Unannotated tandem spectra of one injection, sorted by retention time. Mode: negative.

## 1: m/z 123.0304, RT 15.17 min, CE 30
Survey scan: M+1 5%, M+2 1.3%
Peak m/z              Relative intensity
64.885                5
65.997                5
79.956                9
94.980                6
96.019                100

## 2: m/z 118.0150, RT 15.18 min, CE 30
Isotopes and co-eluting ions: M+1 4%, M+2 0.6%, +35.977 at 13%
Peak m/z              Relative intensity
66.009                100
100.925               10
101.923               2
118.015               80

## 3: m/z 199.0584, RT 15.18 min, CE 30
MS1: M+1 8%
Peak m/z              Relative intensity
57.974                2
61.987                100
87.872                2
109.969               2
164.980               3
191.127               2

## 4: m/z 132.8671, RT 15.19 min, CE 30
Peak m/z              Relative intensity
65.997                2
68.995                58
77.013                4
78.009                3
90.009                5
106.004               3
112.985               17
115.920               51
132.867               100

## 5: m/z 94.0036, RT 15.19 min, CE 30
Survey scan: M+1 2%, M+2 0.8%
Peak m/z              Relative intensity
51.480                13
57.178                11
60.120                12
66.008                27
69.362                14
79.956                25
87.195                13
94.004                100

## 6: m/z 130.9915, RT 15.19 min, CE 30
Peak m/z              Relative intensity
61.987                100
65.997                2
76.020                1
87.044                4
100.932               2
105.020               2
115.919               3
130.992               2

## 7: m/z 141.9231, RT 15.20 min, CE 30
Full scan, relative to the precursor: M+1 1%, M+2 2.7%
Peak m/z              Relative intensity
99.925                100
100.925               6
109.933               10
141.923               9

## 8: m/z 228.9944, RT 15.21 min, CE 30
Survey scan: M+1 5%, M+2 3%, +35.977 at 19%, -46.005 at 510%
Peak m/z              Relative intensity
61.064                14
61.987                15
112.985               100
164.981               25

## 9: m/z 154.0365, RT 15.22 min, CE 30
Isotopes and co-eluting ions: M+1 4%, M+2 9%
Peak m/z              Relative intensity
66.009                13
85.003                76
85.934                3
87.999                73
96.959                15
102.030               4
110.992               4
127.025               100
154.036               7

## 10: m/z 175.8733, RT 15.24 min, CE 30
Peak m/z              Relative intensity
70.070                2
79.956                2
95.916                100
104.024               2
133.903               2
164.969               4
164.981               2

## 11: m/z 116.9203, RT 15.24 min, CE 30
Peak m/z              Relative intensity
66.009                33
90.009                9
99.925                100
100.925               10

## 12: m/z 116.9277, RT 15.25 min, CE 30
Peak m/z              Relative intensity
66.009                14
90.009                1
99.925                23
100.925               1
116.928               100

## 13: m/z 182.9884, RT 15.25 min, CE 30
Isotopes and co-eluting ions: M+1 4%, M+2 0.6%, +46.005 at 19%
Peak m/z              Relative intensity
68.995                61
112.985               100

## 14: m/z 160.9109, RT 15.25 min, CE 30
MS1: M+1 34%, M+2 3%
Peak m/z              Relative intensity
61.987                2
66.008                19
90.009                7
96.959                2
105.139               1
115.920               56
116.920               13
116.927               3
117.918               16
118.015               30
123.901               13
125.899               33
134.036               2
134.046               9
160.911               100

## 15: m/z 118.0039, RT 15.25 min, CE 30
Peak m/z              Relative intensity
66.009                100
100.925               10
101.923               2
118.004               13

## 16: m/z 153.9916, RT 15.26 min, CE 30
Peak m/z              Relative intensity
56.985                2
60.987                3
66.008                5
85.003                72
87.999                71
89.003                3
96.959                5
103.995               5
112.937               4
127.026               100
153.992               54

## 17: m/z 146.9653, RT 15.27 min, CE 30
Peak m/z              Relative intensity
57.975                4
61.987                100

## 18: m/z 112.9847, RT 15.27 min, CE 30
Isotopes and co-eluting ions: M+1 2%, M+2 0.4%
Peak m/z              Relative intensity
68.995                100
95.951                2
112.985               3

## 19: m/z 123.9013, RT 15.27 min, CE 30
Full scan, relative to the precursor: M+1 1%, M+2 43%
Peak m/z              Relative intensity
65.997                5
74.877                1
79.956                8
94.980                8
96.019                13
96.959                10
97.022                2
112.008               2
123.901               100

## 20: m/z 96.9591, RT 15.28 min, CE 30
Peak m/z              Relative intensity
79.956                5
96.959                100

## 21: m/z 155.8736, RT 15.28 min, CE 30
Peak m/z              Relative intensity
57.974                100
65.093                2
77.006                26
78.945                2
79.956                5
80.964                30
83.032                2
85.003                38
93.000                3
96.959                4
108.990               4
113.925               13
155.874               88

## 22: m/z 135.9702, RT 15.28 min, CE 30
Peak m/z              Relative intensity
65.013                5
65.997                4
66.009                8
80.964                3
87.999                2
93.020                5
105.959               1
109.003               1
109.051               6
109.941               100
135.970               25

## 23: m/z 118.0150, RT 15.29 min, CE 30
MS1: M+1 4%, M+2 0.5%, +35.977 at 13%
Peak m/z              Relative intensity
66.009                100
67.012                1
100.925               10
101.923               2
118.015               66

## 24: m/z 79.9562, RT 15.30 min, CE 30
Peak m/z              Relative intensity
79.956                100

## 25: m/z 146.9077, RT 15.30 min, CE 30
Peak m/z              Relative intensity
57.974                4
61.987                100
146.908               3

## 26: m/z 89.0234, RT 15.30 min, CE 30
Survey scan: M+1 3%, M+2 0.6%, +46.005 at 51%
Peak m/z              Relative intensity
57.275                4
57.367                4
66.690                5
73.774                5
76.015                5
89.023                100

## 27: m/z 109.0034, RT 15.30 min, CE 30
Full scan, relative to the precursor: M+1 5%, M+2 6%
Peak m/z              Relative intensity
65.013                82
81.992                94
105.004               71
109.003               100

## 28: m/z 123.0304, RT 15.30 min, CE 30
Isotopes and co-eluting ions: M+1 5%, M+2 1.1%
Peak m/z              Relative intensity
65.997                6
71.962                5
79.956                13
94.980                7
96.019                100

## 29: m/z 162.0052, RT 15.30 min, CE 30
Peak m/z              Relative intensity
58.063                1
61.987                23
66.009                44
67.066                1
99.924                2
115.920               100
116.920               7
118.015               69
118.992               3
125.899               7
127.896               5
134.047               1
142.140               1

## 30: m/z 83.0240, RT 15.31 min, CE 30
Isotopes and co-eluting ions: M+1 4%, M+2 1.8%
Peak m/z              Relative intensity
58.081                2
66.958                9
79.951                2
83.024                100

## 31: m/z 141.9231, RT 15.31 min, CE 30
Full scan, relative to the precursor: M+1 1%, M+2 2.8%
Peak m/z              Relative intensity
99.925                100
100.925               6
109.933               11
141.923               8

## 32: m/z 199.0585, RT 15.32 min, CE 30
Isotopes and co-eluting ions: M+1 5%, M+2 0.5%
Peak m/z              Relative intensity
61.987                100
136.863               2
165.026               2
185.009               2
189.121               2

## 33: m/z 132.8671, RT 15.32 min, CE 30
Peak m/z              Relative intensity
53.905                2
68.995                36
71.013                2
90.009                3
97.930                3
106.004               5
112.985               12
115.003               4
115.920               47
116.921               2
122.062               2
132.867               100

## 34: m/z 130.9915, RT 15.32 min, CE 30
Peak m/z              Relative intensity
61.987                100
115.920               2

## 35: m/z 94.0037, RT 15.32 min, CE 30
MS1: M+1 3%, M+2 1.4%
Peak m/z              Relative intensity
65.998                25
66.009                16
67.001                21
79.956                45
85.105                17
94.004                100

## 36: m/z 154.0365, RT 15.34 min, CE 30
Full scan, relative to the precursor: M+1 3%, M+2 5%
Peak m/z              Relative intensity
66.009                6
85.003                74
87.999                43
96.959                3
102.030               9
112.936               4
127.025               100
154.037               13

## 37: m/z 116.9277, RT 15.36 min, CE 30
Peak m/z              Relative intensity
66.009                9
90.009                2
99.925                26
100.925               2
116.928               100

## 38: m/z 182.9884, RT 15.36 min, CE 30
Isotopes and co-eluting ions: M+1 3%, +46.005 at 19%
Peak m/z              Relative intensity
68.995                62
112.985               100

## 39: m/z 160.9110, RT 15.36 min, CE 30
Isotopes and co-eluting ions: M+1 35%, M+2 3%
Peak m/z              Relative intensity
53.009                1
61.987                2
66.009                21
86.094                1
90.009                8
115.920               57
116.920               12
116.928               8
117.918               17
118.015               32
123.901               17
125.899               37
134.036               2
134.047               7
160.911               100

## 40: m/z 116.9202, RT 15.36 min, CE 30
Peak m/z              Relative intensity
66.009                34
73.028                2
90.009                7
99.925                100
100.925               10

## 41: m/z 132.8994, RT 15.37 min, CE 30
Peak m/z              Relative intensity
68.995                58
70.029                3
70.946                3
79.903                3
85.895                3
90.009                6
106.004               7
112.985               22
115.920               71
119.162               3
132.899               100

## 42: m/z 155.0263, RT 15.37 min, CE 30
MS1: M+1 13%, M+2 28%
Peak m/z              Relative intensity
54.011                4
57.974                98
66.008                5
75.007                5
85.003                79
91.961                4
96.959                24
108.989               5
125.972               5
127.026               21
155.027               100

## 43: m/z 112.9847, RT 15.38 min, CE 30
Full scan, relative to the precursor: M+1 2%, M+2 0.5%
Peak m/z              Relative intensity
68.995                100
95.951                3
112.985               3

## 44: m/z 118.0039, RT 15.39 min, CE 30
Peak m/z              Relative intensity
66.009                100
100.925               11
101.923               3
118.004               14

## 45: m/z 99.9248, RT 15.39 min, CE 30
Peak m/z              Relative intensity
52.245                1
62.692                1
63.806                2
70.865                1
73.850                2
80.319                1
99.925                100

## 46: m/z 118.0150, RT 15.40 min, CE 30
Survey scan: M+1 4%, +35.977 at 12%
Peak m/z              Relative intensity
66.009                100
100.925               7
101.923               1
118.015               66

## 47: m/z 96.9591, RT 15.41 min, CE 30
Peak m/z              Relative intensity
79.956                5
96.959                100

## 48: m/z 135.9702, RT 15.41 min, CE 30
Peak m/z              Relative intensity
65.013                8
65.997                2
66.009                10
80.964                6
93.020                9
99.925                2
105.959               2
109.004               1
109.051               4
109.941               100
117.064               1
135.970               31

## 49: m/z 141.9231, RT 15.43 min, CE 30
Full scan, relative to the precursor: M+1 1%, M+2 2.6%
Peak m/z              Relative intensity
99.925                100
100.925               6
109.933               10
141.923               7

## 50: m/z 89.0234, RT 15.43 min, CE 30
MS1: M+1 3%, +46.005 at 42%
Peak m/z              Relative intensity
56.004                4
65.761                4
77.747                4
89.023                100

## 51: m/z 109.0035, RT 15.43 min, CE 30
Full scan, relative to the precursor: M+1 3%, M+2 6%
Peak m/z              Relative intensity
66.009                65
66.022                58
81.993                100
99.925                85

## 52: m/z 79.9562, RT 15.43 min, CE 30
Peak m/z              Relative intensity
79.956                100

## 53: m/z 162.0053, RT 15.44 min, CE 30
Peak m/z              Relative intensity
53.971                1
61.987                26
66.009                47
66.927                1
76.882                1
79.956                2
85.041                1
115.920               100
116.920               9
118.015               75
118.992               8
119.012               2
125.899               11
127.897               6
134.046               2

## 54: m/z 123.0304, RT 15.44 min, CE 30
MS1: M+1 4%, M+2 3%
Peak m/z              Relative intensity
58.892                5
65.997                11
79.956                10
94.980                8
96.019                100

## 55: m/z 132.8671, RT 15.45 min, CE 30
Peak m/z              Relative intensity
55.064                2
65.013                2
68.995                31
71.013                3
87.025                2
106.003               4
106.040               2
112.985               13
115.920               40
132.867               100

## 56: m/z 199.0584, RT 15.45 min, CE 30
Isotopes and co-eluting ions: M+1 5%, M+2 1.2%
Peak m/z              Relative intensity
57.974                2
61.987                100
66.887                1
73.047                1
119.142               2
120.990               2
164.961               2
165.017               2

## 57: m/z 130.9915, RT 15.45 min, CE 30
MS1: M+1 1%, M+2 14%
Peak m/z              Relative intensity
61.987                100
65.997                1
68.997                1
115.920               5

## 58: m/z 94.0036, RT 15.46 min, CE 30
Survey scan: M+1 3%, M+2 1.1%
Peak m/z              Relative intensity
65.997                26
66.009                32
79.956                76
94.004                100

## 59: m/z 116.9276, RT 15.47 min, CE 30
Peak m/z              Relative intensity
66.009                12
90.009                2
99.925                27
100.925               3
116.928               100

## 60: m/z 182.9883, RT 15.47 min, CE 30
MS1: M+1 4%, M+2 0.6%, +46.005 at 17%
Peak m/z              Relative intensity
68.995                64
112.985               100
164.962               1

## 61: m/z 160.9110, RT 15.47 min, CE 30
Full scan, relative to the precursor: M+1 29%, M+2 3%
Peak m/z              Relative intensity
61.987                1
66.009                19
90.008                7
115.920               56
116.920               11
116.928               7
117.918               17
118.015               28
123.901               15
125.899               32
134.047               8
142.924               1
160.911               100

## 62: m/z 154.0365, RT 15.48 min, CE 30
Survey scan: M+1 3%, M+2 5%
Peak m/z              Relative intensity
52.960                2
55.954                2
66.008                11
85.003                73
87.999                49
96.959                5
102.030               4
103.994               3
122.153               2
127.025               100
154.036               9

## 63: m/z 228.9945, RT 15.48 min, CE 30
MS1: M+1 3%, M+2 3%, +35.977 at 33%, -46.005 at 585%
Peak m/z              Relative intensity
61.987                16
68.995                26
112.985               100
164.967               26
168.216               14
182.987               15

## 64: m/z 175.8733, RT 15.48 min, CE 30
Peak m/z              Relative intensity
61.081                1
79.956                2
95.916                100
108.013               2
161.914               2
164.965               7

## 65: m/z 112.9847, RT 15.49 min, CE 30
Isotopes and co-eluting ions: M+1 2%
Peak m/z              Relative intensity
61.987                2
68.995                100
84.990                2
112.985               4

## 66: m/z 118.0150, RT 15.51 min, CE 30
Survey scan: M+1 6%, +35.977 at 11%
Peak m/z              Relative intensity
66.009                100
90.970                3
118.015               74

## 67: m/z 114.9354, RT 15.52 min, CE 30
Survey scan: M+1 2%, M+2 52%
Peak m/z              Relative intensity
59.012                2
70.998                14
71.049                9
75.913                2
86.993                24
102.988               41
114.935               100

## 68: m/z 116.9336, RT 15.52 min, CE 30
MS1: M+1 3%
Peak m/z              Relative intensity
59.013                2
59.917                2
60.941                2
65.964                2
66.009                54
72.995                4
73.028                3
85.117                3
88.990                5
90.009                6
99.924                4
104.985               15
116.934               100

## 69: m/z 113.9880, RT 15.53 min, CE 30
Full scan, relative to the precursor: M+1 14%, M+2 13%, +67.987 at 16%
Peak m/z              Relative intensity
59.012                3
68.994                9
70.998                22
71.049                9
86.993                34
100.931               3
102.988               100

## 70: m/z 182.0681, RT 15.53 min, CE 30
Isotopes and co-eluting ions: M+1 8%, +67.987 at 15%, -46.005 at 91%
Peak m/z              Relative intensity
57.974                9
68.995                47
83.024                62
92.919                4
93.919                24
94.916                62
109.051               100
112.985               86
114.920               5
116.934               16
126.955               8
136.062               5
137.910               21
137.986               5
138.906               26
154.913               6
154.951               22
164.967               7

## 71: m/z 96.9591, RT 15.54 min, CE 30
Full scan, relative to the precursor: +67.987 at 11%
Peak m/z              Relative intensity
79.956                5
96.959                100

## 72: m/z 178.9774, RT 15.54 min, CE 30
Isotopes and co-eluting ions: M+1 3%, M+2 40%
Peak m/z              Relative intensity
57.974                7
90.924                1
90.997                71
91.922                2
94.992                1
114.935               9
122.958               5
134.987               100
135.912               2
150.954               12
178.978               10

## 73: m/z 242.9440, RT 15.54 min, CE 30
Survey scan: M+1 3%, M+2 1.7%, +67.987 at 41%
Peak m/z              Relative intensity
102.970               1
118.965               10
130.965               4
146.961               100
147.964               2
161.946               1
164.964               2
174.956               70

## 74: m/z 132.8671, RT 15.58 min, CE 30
Peak m/z              Relative intensity
68.994                1
80.065                1
89.940                1
104.985               1
129.028               1
132.867               100

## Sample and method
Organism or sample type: Homo sapiens
Mass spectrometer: Thermo Q Exactive Orbitrap
Strain: T24 bladder cancer cell line
Time: 24 h
Material: cultured cells
Method: negative mode, reversed phase
This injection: treatment: Hypoxia plus glucose restriction; chromatography: Reversed phase; Acquity UPLC HSS T3 (150 x 2.1mm,1.8um)
Title: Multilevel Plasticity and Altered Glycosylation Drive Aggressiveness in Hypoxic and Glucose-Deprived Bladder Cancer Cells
